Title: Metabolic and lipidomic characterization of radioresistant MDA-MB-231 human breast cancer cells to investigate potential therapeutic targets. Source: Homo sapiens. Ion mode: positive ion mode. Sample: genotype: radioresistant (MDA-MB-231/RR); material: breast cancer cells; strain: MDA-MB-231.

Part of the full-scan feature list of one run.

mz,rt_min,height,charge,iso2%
791.2,1.45,2.3e4,-,-
809.1,1.45,2.0e4,-,-
815.6,1.46,2.5e4,-,-
758.9,1.46,2.5e4,-,-
748.1,1.46,1.9e4,-,-
612.0,1.46,2.6e4,-,-
778.3,1.46,2.2e4,-,-
811.7,1.46,2.2e4,-,-
532.4,1.46,2.1e4,-,-
784.9,1.46,2.6e4,-,-
616.4,1.46,2.0e4,-,-
1033.7,1.46,1.9e4,-,-
769.4,1.46,1.9e4,-,-
799.5,1.46,3.0e4,-,-
720.6,1.46,3.0e4,-,-
608.0,1.46,2.6e4,-,-
836.4,1.46,2.3e4,-,-
686.1,1.46,2.1e4,-,-
827.8,1.46,2.0e4,1,-
790.4,1.46,2.8e4,1,-
1033.1,1.46,2.6e4,-,-
848.5,1.46,2.1e4,-,-
707.5,1.46,2.0e4,-,-
754.5,1.46,2.0e4,-,-
586.2,1.47,3.3e4,-,-
634.9,1.47,2.1e4,-,-
705.4,1.47,2.1e4,-,-
591.0,1.47,2.1e4,-,-
735.5,1.47,1.9e4,-,-
719.5,1.47,1.9e4,-,-
896.2,1.47,2.9e4,1,-
633.3,1.47,2.5e4,-,-
783.4,1.47,2.4e4,-,-
766.4,1.47,2.3e4,-,-
792.4,1.47,2.2e4,-,-
1169.5,1.47,2.1e4,-,-
613.4,1.47,2.1e4,-,-
630.4,1.47,2.1e4,-,-
1028.0,1.47,2.0e4,-,-
744.5,1.47,2.9e4,-,-
1033.9,1.47,2.4e4,-,-
522.3,1.47,2.2e4,-,-
986.0,1.47,2.0e4,-,-
600.2,1.47,1.9e4,-,-
596.1,1.47,2.1e4,-,-
828.6,1.47,2.0e4,-,-
985.3,1.47,2.8e4,-,-
829.4,1.47,2.3e4,-,-
628.9,1.47,2.2e4,-,-
685.4,1.47,2.0e4,-,-
722.4,1.47,1.9e4,-,-
813.3,1.48,2.6e4,-,-
683.9,1.48,2.2e4,-,-
851.1,1.48,2.0e4,-,-
706.4,1.48,1.9e4,-,-
704.9,1.48,1.9e4,-,-
832.8,1.48,3.1e4,-,-
812.8,1.48,2.3e4,-,-
780.5,1.48,2.3e4,-,-
600.7,1.48,2.1e4,-,-
592.8,1.48,3.3e4,-,-
595.3,1.48,3.1e4,-,-
758.1,1.48,3.0e4,-,-
797.2,1.48,2.7e4,-,-
826.0,1.48,2.2e4,1,-
843.2,1.48,1.9e4,-,-
1035.4,1.48,3.6e4,-,-
823.1,1.48,2.8e4,-,-
641.1,1.48,2.2e4,-,-
1044.2,1.48,2.0e4,-,-
840.3,1.48,2.0e4,1,-
822.1,1.48,1.9e4,-,-
576.4,1.48,1.9e4,-,-
592.8,1.48,3.6e4,-,-
612.9,1.48,2.8e4,-,-
624.9,1.48,2.6e4,-,-
876.5,1.48,2.4e4,-,-
807.6,1.48,2.0e4,-,-
833.3,1.48,1.9e4,-,-
822.4,1.49,3.0e4,-,-
822.3,1.49,3.0e4,-,-
1014.0,1.49,2.6e4,-,-
806.2,1.49,2.4e4,-,-
586.4,1.49,2.4e4,-,-
598.5,1.49,2.2e4,1,-
735.4,1.49,2.2e4,-,-
831.5,1.49,2.2e4,-,-
663.4,1.49,1.9e4,-,-
944.4,1.49,1.9e4,-,-
720.7,1.49,2.6e4,-,-
794.7,1.49,2.6e4,-,-
627.1,1.49,2.4e4,-,-
821.9,1.49,2.4e4,-,-
592.0,1.49,2.2e4,-,-
564.2,1.49,1.9e4,-,-
800.1,1.49,3.2e4,-,-
577.5,1.49,2.5e4,-,-
707.4,1.49,2.0e4,-,-
734.5,1.49,3.0e4,-,-
808.4,1.49,2.9e4,-,-
985.5,1.49,2.8e4,-,-
832.2,1.49,2.6e4,-,-
747.8,1.49,2.5e4,-,-
778.4,1.49,2.4e4,-,-
584.4,1.49,2.3e4,-,-
598.8,1.49,2.2e4,-,-
1169.2,1.49,2.0e4,-,-
834.5,1.49,3.0e4,-,-
768.4,1.49,3.0e4,-,-
614.9,1.49,3.0e4,-,-
687.0,1.49,2.8e4,1,-
833.4,1.49,2.8e4,-,-
633.2,1.49,2.0e4,-,-
920.8,1.49,2.0e4,-,-
632.5,1.49,1.9e4,-,-
609.3,1.50,3.0e4,-,-
1036.6,1.50,2.5e4,1,-
579.4,1.50,2.1e4,-,-
640.0,1.50,2.0e4,-,-
578.1,1.50,2.6e4,-,-
671.0,1.50,1.9e4,-,-
775.1,1.50,2.8e4,-,-
768.4,1.50,2.8e4,-,-
606.8,1.50,2.4e4,-,-
744.2,1.50,2.1e4,-,-
1037.5,1.50,1.9e4,-,-
1008.5,1.50,1.9e4,-,-
685.0,1.50,2.3e4,-,-
1124.7,1.50,2.0e4,1,-
1032.6,1.50,1.9e4,-,-
1034.4,1.50,2.3e4,-,-
720.3,1.51,3.6e4,-,-
608.5,1.51,3.4e4,-,-
576.7,1.51,2.5e4,-,-
986.5,1.51,2.4e4,-,-
583.1,1.51,2.0e4,-,-
796.9,1.51,1.9e4,-,-
744.3,1.51,1.9e4,-,-
563.2,1.51,3.3e4,-,-
775.3,1.51,3.1e4,-,-
532.0,1.51,2.9e4,-,-
1035.8,1.51,2.9e4,-,-
626.9,1.51,2.7e4,-,-
685.1,1.51,2.6e4,-,-
623.3,1.51,2.3e4,-,-
830.3,1.51,2.3e4,-,-
792.4,1.51,2.2e4,-,-
642.4,1.51,2.2e4,-,-
1035.0,1.51,2.2e4,-,-
706.4,1.51,2.1e4,-,-
828.4,1.51,2.0e4,-,-
825.3,1.51,3.1e4,-,-
799.2,1.51,2.9e4,-,-
628.3,1.51,2.3e4,-,-
614.1,1.51,2.0e4,-,-
622.5,1.51,1.9e4,-,-
746.5,1.51,3.6e4,1,-
784.5,1.51,3.4e4,1,-
1055.3,1.51,2.7e4,-,-
896.8,1.51,2.5e4,-,-
617.3,1.51,2.4e4,-,-
1038.3,1.51,2.1e4,-,-
1008.5,1.51,1.9e4,-,-
832.0,1.51,3.5e4,1,-
612.9,1.51,2.7e4,-,-
809.6,1.51,2.5e4,-,-
895.0,1.51,2.4e4,-,-
830.6,1.51,2.0e4,-,-
778.1,1.51,1.9e4,-,-
784.3,1.52,3.6e4,1,-
704.6,1.52,3.3e4,-,-
625.1,1.52,3.2e4,-,-
721.5,1.52,2.1e4,-,-
920.4,1.52,2.0e4,1,-
782.6,1.52,3.4e4,-,-
822.8,1.52,3.0e4,-,-
607.7,1.52,2.5e4,-,-
1168.4,1.52,2.4e4,-,-
721.3,1.52,2.3e4,-,-
1040.0,1.52,2.1e4,-,-
834.3,1.52,2.0e4,-,-
719.5,1.52,1.9e4,-,-
634.2,1.52,1.9e4,-,-
896.0,1.52,3.0e4,-,-
640.8,1.52,2.4e4,-,-
668.4,1.52,2.0e4,-,-
580.7,1.52,2.0e4,-,-
611.6,1.52,2.9e4,-,-
719.2,1.52,2.8e4,-,-
815.9,1.52,2.7e4,-,-
590.9,1.52,2.1e4,-,-
908.3,1.52,1.9e4,-,-
814.8,1.53,2.9e4,-,-
812.3,1.53,1.9e4,-,-
504.6,1.53,1.9e4,-,-
795.5,1.53,2.3e4,-,-
825.9,1.53,2.2e4,-,-
894.6,1.53,2.0e4,-,-
791.5,1.53,2.0e4,-,-
641.5,1.53,1.9e4,-,-
